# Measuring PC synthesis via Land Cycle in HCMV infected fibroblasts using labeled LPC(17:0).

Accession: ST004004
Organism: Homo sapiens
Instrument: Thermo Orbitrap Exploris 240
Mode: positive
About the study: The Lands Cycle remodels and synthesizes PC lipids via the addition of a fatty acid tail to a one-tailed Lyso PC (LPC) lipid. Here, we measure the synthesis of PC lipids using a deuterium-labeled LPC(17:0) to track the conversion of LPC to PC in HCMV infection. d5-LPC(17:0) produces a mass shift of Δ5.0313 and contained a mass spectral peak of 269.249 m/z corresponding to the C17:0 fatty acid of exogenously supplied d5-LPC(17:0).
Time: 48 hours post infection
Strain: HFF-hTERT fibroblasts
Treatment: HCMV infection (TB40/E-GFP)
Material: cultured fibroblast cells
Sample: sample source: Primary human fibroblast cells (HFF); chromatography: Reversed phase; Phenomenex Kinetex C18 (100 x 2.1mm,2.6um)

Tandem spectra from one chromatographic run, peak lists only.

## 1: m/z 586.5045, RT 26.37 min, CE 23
Product m/z	Relative intensity
76.101	89
96.006	89
271.216	89
366.310	100
493.302	82
573.590	89

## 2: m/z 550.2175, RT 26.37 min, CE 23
Product m/z	Relative intensity
73.951	98
83.912	83
146.152	94
363.413	100

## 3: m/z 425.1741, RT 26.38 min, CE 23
Product m/z	Relative intensity
219.969	27
258.275	24
273.788	25
425.175	100

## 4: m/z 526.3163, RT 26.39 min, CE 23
Product m/z	Relative intensity
59.042	85
66.540	80
141.601	72
175.552	75
207.293	87
255.330	79
263.429	78
326.921	100
438.747	85
514.645	94

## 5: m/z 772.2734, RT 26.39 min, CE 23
Product m/z	Relative intensity
103.458	41
116.743	38
139.735	39
150.680	35
184.074	100
189.262	34
259.372	34
292.104	37
719.909	34

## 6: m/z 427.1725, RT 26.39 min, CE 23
Product m/z	Relative intensity
58.903	9
63.096	8
144.101	9
231.172	8
239.226	8
266.820	9
393.825	9
427.173	100

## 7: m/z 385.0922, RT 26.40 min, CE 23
Product m/z	Relative intensity
55.942	6
108.993	7
129.990	7
131.061	8
173.096	8
241.880	7
274.949	7
385.092	100

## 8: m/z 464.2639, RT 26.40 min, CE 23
Product m/z	Relative intensity
81.041	82
112.041	72
219.832	100
256.089	87
309.077	83
312.955	81
343.814	80

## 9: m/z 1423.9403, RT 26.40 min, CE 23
Product m/z	Relative intensity
217.798	80
400.692	93
403.898	83
1016.449	100

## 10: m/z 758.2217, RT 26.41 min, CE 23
Product m/z	Relative intensity
84.885	5
84.909	3
127.064	4
135.990	4
138.138	4
149.045	9
167.056	11
184.073	10
189.951	4
217.966	4
221.084	11
225.043	9
239.095	18
281.051	34
295.104	5
299.062	100
321.226	4
355.070	46
359.028	29
415.036	32
429.089	52
503.108	53
548.003	4
552.614	4
758.224	8

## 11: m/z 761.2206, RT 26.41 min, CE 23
Product m/z	Relative intensity
97.967	22
184.074	100
269.100	23
299.062	50
300.062	40
301.060	54
418.035	44
432.089	34
505.106	36
506.109	43
741.042	25
761.225	25

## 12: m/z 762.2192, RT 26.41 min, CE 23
Product m/z	Relative intensity
130.938	36
184.074	100
201.072	38
301.059	49
344.385	43
360.262	38
419.028	37
479.811	42

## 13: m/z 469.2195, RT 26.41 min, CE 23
Product m/z	Relative intensity
82.097	8
82.889	8
384.096	9
469.220	100

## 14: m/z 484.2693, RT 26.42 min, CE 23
Product m/z	Relative intensity
79.941	17
192.930	18
235.121	17
370.839	18
399.180	24
467.357	25
484.275	100

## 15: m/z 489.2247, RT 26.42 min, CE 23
Product m/z	Relative intensity
85.095	3
154.139	3
206.103	3
207.252	3
258.911	3
369.650	3
392.036	3
489.225	100

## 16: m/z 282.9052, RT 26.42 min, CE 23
Product m/z	Relative intensity
65.956	90
102.133	94
155.947	82
165.116	92
185.193	97
222.784	100
239.994	92

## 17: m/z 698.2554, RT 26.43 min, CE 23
Product m/z	Relative intensity
164.030	28
221.085	38
239.095	77
295.103	100
299.061	36
369.122	67

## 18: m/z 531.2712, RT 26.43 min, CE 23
Product m/z	Relative intensity
59.901	12
88.978	11
215.100	11
243.261	10
273.302	12
445.008	11
492.112	11
531.272	100

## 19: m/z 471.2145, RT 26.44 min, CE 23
Product m/z	Relative intensity
50.912	8
72.943	7
83.964	7
132.906	6
471.214	100

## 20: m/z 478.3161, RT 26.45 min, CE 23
Product m/z	Relative intensity
59.253	89
68.896	100
72.659	80
73.820	93
87.397	95
95.440	100
106.811	89
178.680	90
182.422	84
195.661	88
302.407	88
432.016	79
444.625	81

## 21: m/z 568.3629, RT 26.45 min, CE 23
Product m/z	Relative intensity
109.101	91
148.865	99
159.188	94
411.280	100
544.470	97

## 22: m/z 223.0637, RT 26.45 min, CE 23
Product m/z	Relative intensity
187.087	10
223.063	100

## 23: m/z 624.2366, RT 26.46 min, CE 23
Product m/z	Relative intensity
127.907	56
174.048	70
209.977	75
214.266	70
225.044	59
275.261	68
295.103	100
514.447	66

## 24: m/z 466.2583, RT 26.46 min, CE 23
Product m/z	Relative intensity
55.119	73
84.495	100
86.565	79
88.630	69
106.285	69
135.186	85
183.859	75
198.755	74

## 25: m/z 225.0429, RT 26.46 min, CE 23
Product m/z	Relative intensity
106.904	21
186.198	22
221.118	25
225.043	100

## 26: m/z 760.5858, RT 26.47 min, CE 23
Product m/z	Relative intensity
133.086	16
149.045	15
167.056	13
184.073	100
221.084	16
239.095	28
281.051	29
299.061	98
300.062	41
301.059	65
332.881	9
341.019	12
355.070	29
356.070	16
357.068	39
359.029	25
360.030	28
361.026	27
390.661	9
415.037	22
416.037	14
417.036	33
429.089	27
430.089	24
431.087	42
432.087	18
504.107	24
505.107	51
506.105	14
528.805	11
624.695	11
760.582	16

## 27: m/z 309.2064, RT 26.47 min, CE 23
Product m/z	Relative intensity
68.901	49
69.027	59
102.006	48
203.811	57
251.096	55
309.205	100

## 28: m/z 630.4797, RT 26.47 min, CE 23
Product m/z	Relative intensity
78.995	59
79.954	55
89.060	100
133.086	81
157.133	60
157.902	55
630.483	78

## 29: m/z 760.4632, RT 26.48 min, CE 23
Product m/z	Relative intensity
91.892	3
133.086	5
149.045	8
184.073	100
185.811	3
202.089	6
221.085	6
225.044	4
239.095	11
281.051	16
283.049	7
290.882	3
299.061	28
300.063	14
301.060	15
341.019	3
354.059	3
355.071	5
356.072	6
357.068	6
359.028	8
360.029	6
361.026	6
371.454	3
416.039	9
417.035	14
429.089	10
430.089	7
431.088	14
466.126	4
503.107	6
504.110	7
505.108	15
614.927	4
683.381	4
733.005	4

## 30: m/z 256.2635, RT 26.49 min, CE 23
Product m/z	Relative intensity
256.184	1
256.263	100

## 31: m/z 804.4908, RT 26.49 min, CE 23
Product m/z	Relative intensity
91.016	41
107.966	37
120.875	36
130.910	40
133.086	49
150.902	41
184.074	100
215.949	34
237.169	33
281.137	42
340.893	43
388.948	35
403.451	35
671.912	49
772.508	39

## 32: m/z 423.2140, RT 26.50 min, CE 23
Product m/z	Relative intensity
72.915	3
89.060	3
104.020	2
115.898	2
171.176	3
269.711	3
322.800	2
423.214	100

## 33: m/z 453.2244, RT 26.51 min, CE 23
Product m/z	Relative intensity
58.058	11
70.931	10
205.838	10
307.872	11
453.225	100

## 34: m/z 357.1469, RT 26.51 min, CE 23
Product m/z	Relative intensity
54.043	10
55.062	10
55.951	9
63.095	11
73.047	12
81.918	12
105.022	10
140.185	11
203.097	10
357.147	100

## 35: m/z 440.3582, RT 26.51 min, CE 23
Product m/z	Relative intensity
91.908	88
190.221	96
321.997	93
361.930	100

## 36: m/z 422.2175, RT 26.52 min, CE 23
Product m/z	Relative intensity
57.071	78
62.035	73
199.226	81
231.793	84
233.089	76
327.880	85
336.935	100
371.018	81

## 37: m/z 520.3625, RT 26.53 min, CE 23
Product m/z	Relative intensity
55.514	86
61.838	83
69.623	99
69.947	95
72.841	85
87.332	86
101.657	100
104.354	78
162.144	88
351.326	96

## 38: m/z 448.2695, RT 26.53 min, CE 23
Product m/z	Relative intensity
63.001	92
70.951	100
74.054	99
123.992	83
387.651	90

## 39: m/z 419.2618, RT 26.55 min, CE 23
Product m/z	Relative intensity
55.909	38
151.869	42
154.903	43
186.048	41
302.332	40
310.317	44
363.173	100

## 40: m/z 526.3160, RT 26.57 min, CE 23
Product m/z	Relative intensity
72.039	35
74.095	32
89.060	33
133.086	65
327.201	100
342.748	39
496.235	30
508.687	33
